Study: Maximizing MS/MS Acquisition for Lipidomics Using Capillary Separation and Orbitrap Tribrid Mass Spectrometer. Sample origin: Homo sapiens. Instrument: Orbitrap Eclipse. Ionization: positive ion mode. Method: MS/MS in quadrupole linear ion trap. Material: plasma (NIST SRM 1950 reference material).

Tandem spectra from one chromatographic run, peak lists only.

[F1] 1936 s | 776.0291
148.999;29%
150.991;26%
166.989;47%
168.973;30%
220.961;35%
223.046;66%
224.103;42%
225.004;44%
226.097;31%
226.996;88%
228.066;33%
229.052;40%
239.063;43%
240.182;43%
241.068;100%
241.984;43%
243.044;58%
297.051;34%
298.180;26%
299.143;28%
300.056;33%
300.987;51%
301.963;56%
303.083;51%
471.911;30%
517.894;28%
545.783;25%
608.922;29%

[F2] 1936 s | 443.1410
57.040;7%
71.066;11%
121.072;5%
149.103;2%
167.017;2%
185.137;27%
203.135;100%
239.214;2%
240.110;3%
315.202;3%

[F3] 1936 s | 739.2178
72.955;20%
86.070;8%
91.046;11%
125.010;2%
149.047;19%
167.062;23%
184.024;100%
184.960;16%
221.049;47%
225.034;84%
227.044;10%
227.882;3%
239.056;75%
281.060;6%
284.991;5%
295.135;14%
299.021;34%
313.079;4%
355.057;5%
358.932;9%
368.994;2%
427.330;2%
442.768;3%
516.674;3%
527.951;2%
556.454;2%
661.164;3%
721.110;5%

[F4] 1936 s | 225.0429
57.012;8%
67.044;3%
69.050;7%
71.046;3%
73.000;43%
79.013;3%
81.082;2%
83.113;100%
84.993;2%
92.990;3%
95.129;5%
97.056;4%
99.095;2%
100.136;12%
107.120;4%
108.020;2%
109.083;5%
111.138;3%
120.062;2%
121.026;7%
123.043;5%
125.139;3%
135.131;3%
149.041;3%
153.100;2%
171.079;4%
181.058;2%
209.047;23%

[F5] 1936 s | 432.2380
56.978;22%
69.005;17%
70.999;34%
81.024;7%
85.094;49%
91.059;9%
99.001;67%
107.097;7%
119.031;100%
120.098;36%
123.108;19%
135.017;33%
136.014;14%
141.113;14%
149.046;50%
163.138;9%
166.904;14%
191.064;7%
208.957;16%
210.905;12%
271.196;9%
315.124;7%
318.277;6%
319.286;6%
323.095;10%
345.051;7%
362.968;8%
415.071;11%

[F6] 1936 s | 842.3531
85.996;8%
88.020;23%
104.050;3%
137.018;2%
183.992;100%
185.041;10%
212.853;3%
280.062;2%
343.885;2%
423.197;2%
453.147;4%
478.242;3%
502.156;2%
532.340;2%
575.582;3%
592.389;3%
597.225;2%
637.587;3%
656.841;3%
657.549;3%
659.509;5%
698.328;2%
757.456;6%
778.601;2%
779.472;2%
783.395;7%
784.902;4%
824.446;3%

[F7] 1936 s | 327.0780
56.900;10%
70.968;3%
73.060;16%
81.045;5%
85.044;5%
91.074;7%
95.064;4%
99.031;35%
100.075;3%
102.089;4%
129.070;3%
145.066;4%
152.977;7%
153.994;5%
174.872;4%
175.819;4%
215.940;4%
221.040;76%
225.074;27%
226.920;4%
229.051;3%
233.121;4%
233.931;9%
239.024;100%
243.906;3%
251.029;5%
300.010;2%
310.145;7%

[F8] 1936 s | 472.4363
68.976;13%
70.962;26%
71.987;12%
74.066;18%
88.090;27%
100.948;11%
102.110;100%
123.089;22%
143.058;11%
213.049;11%
231.191;67%
340.022;11%
345.221;17%
356.931;49%
357.294;12%
358.430;14%
367.022;15%
371.459;11%
374.670;36%
384.693;19%
398.324;15%
399.466;11%
401.301;24%
402.662;15%
416.203;16%
430.289;13%
437.344;20%
455.330;13%

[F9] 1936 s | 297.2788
57.010;27%
68.992;19%
73.007;23%
78.971;5%
81.031;18%
83.113;16%
85.022;5%
90.989;36%
92.022;5%
95.059;12%
97.017;11%
109.146;5%
111.135;7%
123.082;5%
125.156;4%
133.027;10%
135.178;5%
139.123;5%
149.046;5%
181.011;4%
198.986;5%
225.045;40%
225.956;11%
227.039;100%
228.961;19%
266.834;5%
281.014;20%
283.011;32%

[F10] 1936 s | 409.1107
56.925;50%
70.993;54%
81.008;33%
83.081;52%
84.986;34%
94.873;20%
97.060;47%
109.016;37%
111.147;35%
115.038;14%
123.151;23%
135.132;14%
148.974;21%
151.932;13%
162.016;13%
209.895;20%
210.997;19%
229.001;100%
270.782;43%
271.196;92%
313.266;16%
334.188;17%
349.128;40%
351.108;16%
353.034;15%
380.928;15%
381.367;18%
391.287;21%

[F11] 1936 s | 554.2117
223.048;22%
224.153;8%
227.030;15%
239.146;16%
240.107;11%
241.087;19%
299.095;22%
300.978;18%
302.020;9%
302.998;8%
314.199;7%
354.990;30%
356.302;9%
356.959;17%
357.690;34%
371.165;25%
373.091;9%
384.727;34%
385.056;14%
385.789;100%
413.400;20%
426.466;8%
426.912;14%
427.808;67%
468.896;8%
469.480;9%
469.992;25%
501.429;8%

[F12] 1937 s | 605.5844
67.007;3%
69.017;7%
71.035;5%
80.967;10%
83.085;10%
95.048;18%
97.025;9%
109.067;8%
111.149;5%
121.133;5%
123.081;6%
134.999;6%
137.014;2%
149.138;3%
225.077;5%
242.982;3%
254.156;2%
265.218;10%
272.127;5%
293.207;3%
299.241;82%
346.332;100%
570.542;79%
587.670;6%
605.579;72%

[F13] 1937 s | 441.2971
57.018;4%
69.022;2%
71.068;3%
81.088;2%
83.070;5%
95.125;5%
99.045;100%
110.995;3%
121.087;4%
127.081;2%
159.020;7%
171.064;2%
181.013;5%
199.025;3%
202.975;2%
247.270;2%
265.156;5%
315.151;3%
341.295;3%
352.154;36%
381.275;5%
381.686;2%
385.109;9%

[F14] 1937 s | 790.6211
86.070;4%
183.999;100%
185.083;18%
186.079;10%
607.475;3%
731.428;6%

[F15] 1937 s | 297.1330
54.909;40%
57.020;30%
69.027;16%
71.036;14%
72.987;27%
81.088;20%
83.108;12%
85.058;12%
91.123;31%
93.091;16%
95.006;9%
97.050;20%
99.087;5%
109.047;6%
121.033;6%
123.165;7%
133.087;12%
135.140;7%
139.171;6%
199.125;9%
208.963;5%
225.042;38%
225.907;21%
226.972;100%
229.045;11%
279.303;5%
281.090;23%
283.068;33%

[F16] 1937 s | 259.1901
56.922;63%
68.984;34%
70.043;16%
70.929;18%
80.961;31%
83.009;23%
95.060;35%
96.960;30%
99.025;47%
101.014;45%
108.947;28%
111.075;100%
115.101;15%
121.041;17%
122.974;70%
135.127;24%
147.055;21%
148.884;27%
154.885;20%
160.947;27%
172.963;17%
175.086;47%
185.152;24%
189.150;28%
203.174;18%
217.172;51%
231.201;20%
240.977;43%

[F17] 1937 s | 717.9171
184.048;100%
358.677;25%
359.027;14%
385.960;18%
386.687;66%
387.071;19%
401.708;32%
402.829;23%
426.752;17%
427.798;17%
428.832;91%
443.854;45%
470.007;17%
470.908;89%
485.025;14%
485.855;33%
495.680;21%
509.945;16%
512.833;47%
513.149;58%
516.800;76%
523.749;34%
544.915;63%
565.928;39%
566.935;35%
580.946;91%
594.007;46%
608.071;46%

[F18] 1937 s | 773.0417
150.151;11%
167.168;36%
168.143;10%
221.250;100%
222.223;42%
223.198;4%
225.183;91%
226.155;35%
227.118;16%
228.128;5%
238.802;51%
239.222;79%
240.071;52%
281.113;12%
282.144;8%
285.109;3%
295.212;54%
296.175;37%
299.040;71%
300.044;45%
313.086;13%
314.119;8%
355.082;10%
356.076;10%
359.030;2%
360.032;2%
369.142;35%
370.118;35%

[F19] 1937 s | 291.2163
54.916;13%
56.903;56%
58.996;21%
68.889;16%
70.985;14%
84.938;13%
88.999;13%
95.079;20%
101.020;14%
104.995;25%
121.057;100%
123.128;30%
135.001;17%
137.170;11%
144.931;17%
149.130;13%
178.826;13%
197.008;44%
199.076;12%
203.201;11%
217.240;12%
227.094;12%
229.212;11%
231.105;35%
245.074;15%
249.281;10%
254.957;11%
273.094;56%

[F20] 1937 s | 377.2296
56.940;35%
66.955;10%
84.941;16%
86.005;18%
99.127;28%
120.995;9%
128.952;11%
135.083;23%
142.110;12%
148.145;13%
163.193;11%
179.008;41%
185.020;23%
192.961;15%
201.895;19%
223.137;17%
239.020;10%
262.295;23%
275.985;9%
285.160;11%
301.024;9%
306.888;13%
318.312;14%
320.262;9%
335.097;26%
335.942;75%
336.290;100%
360.265;17%

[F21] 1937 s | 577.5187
67.025;44%
68.974;60%
71.053;62%
80.973;100%
83.078;81%
85.097;69%
97.043;81%
109.098;80%
111.030;41%
121.056;46%
123.124;53%
125.127;14%
134.986;35%
137.111;21%
139.180;10%
148.962;18%
153.133;9%
165.164;19%
167.111;16%
221.046;9%
236.079;23%
239.174;46%
247.130;18%
265.106;68%
284.897;10%
313.156;14%
355.016;15%
559.356;33%

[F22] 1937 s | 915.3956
85.972;38%
88.075;18%
142.088;100%
147.017;47%
184.027;18%
257.765;23%
267.123;15%
278.733;19%
387.768;22%
397.398;14%
407.881;23%
437.140;19%
490.357;17%
542.959;14%
571.566;16%
629.248;26%
631.420;21%
647.334;40%
647.635;23%
672.724;18%
681.160;14%
765.660;14%
771.704;35%
782.604;15%
791.147;14%
830.458;37%
845.332;20%
869.791;18%

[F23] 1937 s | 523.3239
56.895;7%
68.955;9%
81.009;9%
85.092;7%
86.039;7%
104.144;61%
109.132;10%
123.133;6%
153.071;4%
184.129;100%
185.027;27%
189.023;4%
225.220;6%
239.256;4%
253.106;5%
295.260;4%
299.242;6%
301.221;6%
365.314;5%
381.136;4%
420.228;5%
437.135;4%
444.998;4%
460.559;5%
463.404;23%
487.478;4%
505.451;16%
505.851;8%

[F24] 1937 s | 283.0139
54.974;11%
88.038;34%
142.090;100%

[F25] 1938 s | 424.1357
56.971;11%
71.017;7%
83.115;6%
98.992;100%
102.136;4%
109.149;6%
111.055;6%
128.967;4%
133.031;15%
143.097;5%
157.017;10%
159.004;8%
173.101;4%
202.034;13%
210.253;5%
215.898;6%
228.915;5%
326.964;5%
336.199;5%
338.225;5%
346.250;11%
351.302;6%
353.952;13%
360.215;4%
364.006;7%
368.329;6%
382.387;5%
406.253;7%

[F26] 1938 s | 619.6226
250.201;10%
251.287;12%
252.268;9%
253.297;8%
264.271;100%
264.859;5%
265.281;82%
282.269;14%
283.292;15%
388.101;3%
411.877;2%
429.828;2%
453.793;3%
495.926;2%
510.729;2%
537.898;2%
555.931;2%
589.817;5%
601.719;13%

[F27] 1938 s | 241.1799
54.922;53%
66.922;24%
69.002;100%
71.081;40%
72.959;33%
80.944;23%
83.014;75%
85.015;24%
95.088;26%
97.100;58%
105.001;40%
107.066;21%
109.143;45%
111.101;51%
114.009;29%
121.113;30%
123.040;17%
135.045;26%
149.087;17%
153.018;17%
159.053;22%
169.165;18%
170.902;16%
177.188;21%
180.915;20%
185.183;57%
199.091;27%
223.097;58%

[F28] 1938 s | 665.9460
221.075;54%
221.873;35%
225.156;25%
239.002;74%
240.103;55%
262.089;24%
359.964;23%
386.735;25%
414.668;48%
415.664;60%
430.738;27%
457.013;22%
458.030;39%
471.700;21%
472.695;48%
499.768;71%
500.239;48%
513.856;44%
514.822;94%
528.760;32%
541.784;89%
542.138;77%
581.717;31%
623.673;100%
624.069;72%
629.630;35%
647.557;33%
648.611;29%

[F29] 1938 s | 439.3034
57.048;9%
95.078;4%
327.111;100%
379.163;9%
383.184;94%
383.889;2%
421.104;2%

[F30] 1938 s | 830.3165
124.933;2%
146.864;5%
184.106;100%
185.069;20%
186.115;8%
223.112;18%
225.025;7%
239.026;3%
279.028;3%
282.212;2%
295.097;3%
298.949;2%
300.358;2%
625.620;4%
632.686;3%
647.579;21%
650.698;23%
668.682;4%
771.532;6%
787.577;2%

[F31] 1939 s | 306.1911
54.942;20%
57.008;10%
68.966;8%
70.101;5%
71.003;8%
72.986;27%
81.022;5%
88.070;21%
88.988;6%
94.962;6%
98.990;100%
105.111;5%
106.984;8%
111.137;15%
113.153;11%
118.965;5%
121.024;7%
122.980;6%
124.897;6%
149.998;5%
161.012;5%
163.131;9%
164.156;7%
202.072;5%
216.897;4%
242.165;6%
271.160;7%
278.154;6%

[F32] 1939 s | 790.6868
86.016;5%
125.032;2%
184.090;100%
185.074;21%
186.109;11%
731.581;5%

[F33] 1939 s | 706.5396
86.093;4%
184.044;100%
185.069;11%
186.099;5%

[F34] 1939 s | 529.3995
86.119;5%
102.110;12%
104.108;78%
184.064;100%
258.085;2%
511.461;14%

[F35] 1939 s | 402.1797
73.033;13%
81.111;7%
90.918;12%
99.046;98%
99.968;51%
128.937;10%
149.017;20%
149.938;7%
167.090;25%
167.949;18%
171.140;27%
185.046;19%
221.114;36%
222.035;48%
225.045;73%
226.049;100%
227.081;7%
228.029;14%
239.079;48%
240.045;67%
282.022;10%
295.141;20%
296.125;83%
299.313;10%
300.032;43%
313.029;11%
313.974;19%
314.283;11%

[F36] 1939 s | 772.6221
73.008;11%
91.059;7%
149.032;40%
167.023;29%
184.084;86%
221.107;87%
223.063;2%
225.030;87%
227.007;13%
238.995;100%
281.091;12%
284.969;3%
295.133;53%
299.000;79%
313.149;12%
355.054;12%
358.966;3%
369.083;38%

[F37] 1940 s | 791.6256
70.966;2%
86.075;4%
146.975;3%
184.008;59%
184.987;15%
186.111;10%
314.352;100%
608.631;2%
667.662;4%
732.586;10%
774.377;26%

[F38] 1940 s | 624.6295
73.019;6%
82.930;4%
91.047;11%
95.080;5%
148.986;18%
167.064;8%
221.087;55%
223.065;5%
224.968;69%
227.015;6%
238.279;5%
239.007;77%
266.184;12%
284.164;30%
295.105;50%
298.861;24%
302.270;6%
313.378;7%
327.309;6%
339.321;19%
355.292;7%
359.114;5%
369.032;14%
588.687;5%
589.635;7%
606.622;58%
607.065;6%
624.637;100%

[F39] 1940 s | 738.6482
80.956;2%
124.983;3%
184.072;100%
185.076;31%
186.110;7%
239.868;3%
313.329;9%
325.209;2%
439.161;3%
453.377;3%
467.368;7%
498.340;2%
551.299;3%
557.639;2%
599.600;12%
681.530;4%

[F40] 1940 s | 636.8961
69.057;4%
81.003;4%
83.031;3%
97.129;8%
177.042;8%
247.201;8%
264.263;15%
265.172;19%
266.214;8%
283.248;10%
339.380;100%
340.166;4%
341.342;5%
358.787;7%
388.676;4%
399.215;6%
402.654;6%
414.917;6%
428.771;4%
430.716;18%
444.807;11%
501.922;4%
513.752;4%
514.723;8%
602.656;4%
603.539;65%
620.609;11%
621.376;6%

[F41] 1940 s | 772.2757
146.975;27%
149.018;36%
167.061;31%
184.051;33%
221.140;70%
222.142;44%
223.080;37%
225.057;71%
226.010;37%
227.059;41%
239.086;96%
240.051;55%
241.099;42%
295.048;34%
296.019;25%
297.137;26%
298.139;16%
299.127;41%
300.049;35%
301.083;35%
314.305;53%
315.300;100%
369.154;18%
370.108;23%
371.122;20%
570.608;23%
592.555;52%
716.536;30%

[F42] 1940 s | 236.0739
44.932;2%
55.931;11%
56.952;29%
58.004;7%
58.957;3%
77.013;8%
95.104;47%
104.091;15%
105.105;13%
107.037;3%
133.120;5%
135.043;8%
140.982;50%
143.039;3%
159.043;4%
161.948;2%
171.089;4%
179.069;7%
180.159;24%
192.169;2%
218.222;3%
219.099;100%
219.906;3%

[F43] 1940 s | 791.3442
86.079;4%
184.094;100%
185.056;3%
186.112;3%
262.223;4%
264.193;12%
314.333;23%
315.321;39%
651.446;3%
733.525;4%
775.360;12%

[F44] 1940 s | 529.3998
56.967;2%
59.990;3%
71.078;3%
82.938;2%
86.079;13%
102.102;9%
103.131;6%
104.062;72%
105.023;18%
184.056;100%
184.930;33%
205.061;4%
227.071;2%
285.312;3%
369.088;5%
369.438;11%
387.430;3%
389.132;3%
447.942;2%
495.424;5%
512.282;15%
512.657;10%
516.520;3%

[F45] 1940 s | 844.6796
86.123;6%
184.018;100%
185.005;16%
186.034;7%
239.109;3%
641.642;3%
663.534;4%
787.649;3%

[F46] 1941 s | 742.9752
184.093;100%
383.865;13%
398.995;9%
411.744;44%
426.118;7%
426.687;11%
427.692;6%
441.042;11%
441.653;14%
453.669;37%
454.047;17%
468.693;36%
469.095;8%
495.156;6%
495.845;53%
509.899;12%
510.789;50%
511.160;26%
512.747;6%
515.029;10%
524.899;12%
536.813;8%
537.960;79%
553.766;6%
560.991;8%
577.711;13%
578.100;17%
619.946;97%

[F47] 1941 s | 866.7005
86.046;13%
104.136;4%
146.976;16%
184.054;100%
184.811;4%
506.448;4%
523.634;3%
598.529;9%
625.542;4%
661.267;2%
661.731;13%
683.774;15%
684.221;3%
722.398;2%
722.827;5%
781.745;14%
806.430;3%
807.651;19%
808.715;2%

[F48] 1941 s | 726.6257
71.023;11%
83.008;10%
84.981;6%
95.074;7%
102.087;11%
123.066;6%
125.002;5%
146.874;18%
239.113;4%
337.254;30%
355.226;4%
363.151;11%
364.130;7%
369.372;6%
390.336;4%
425.374;42%
439.751;4%
453.373;43%
481.525;5%
542.623;9%
543.520;100%
551.484;7%
579.590;53%
585.548;5%
597.485;4%
666.962;4%
667.504;87%
668.311;4%

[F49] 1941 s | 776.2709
166.970;24%
221.099;36%
222.064;27%
223.179;38%
225.082;45%
227.018;41%
239.109;42%
240.060;28%
241.135;42%
297.148;26%
301.074;32%
356.806;29%
384.772;51%
426.768;58%
441.829;34%
468.911;64%
483.885;38%
510.974;100%
514.829;57%
526.941;26%
542.926;64%
553.023;26%
564.891;26%
578.949;54%
591.929;31%
593.531;32%
605.962;46%
716.022;75%

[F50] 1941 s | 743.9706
184.030;10%
356.424;6%
356.826;6%
385.059;6%
400.807;6%
412.806;41%
426.816;7%
427.949;15%
428.949;6%
441.805;6%
454.669;31%
455.016;15%
468.812;13%
469.772;15%
470.134;12%
483.870;12%
496.866;50%
497.400;6%
510.856;8%
511.808;87%
514.778;8%
525.866;20%
538.930;100%
543.940;6%
578.792;11%
620.088;5%
620.896;74%
701.777;5%

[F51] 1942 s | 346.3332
55.065;6%
56.980;20%
67.050;12%
69.017;17%
72.975;9%
83.011;16%
87.076;18%
97.133;20%
99.089;49%
106.981;11%
109.071;13%
111.038;18%
115.029;8%
120.929;27%
123.120;9%
135.165;17%
139.126;7%
144.088;7%
149.057;9%
184.864;7%
185.214;7%
272.132;11%
275.150;7%
304.069;6%
317.921;8%
328.008;7%
329.213;8%
346.328;100%
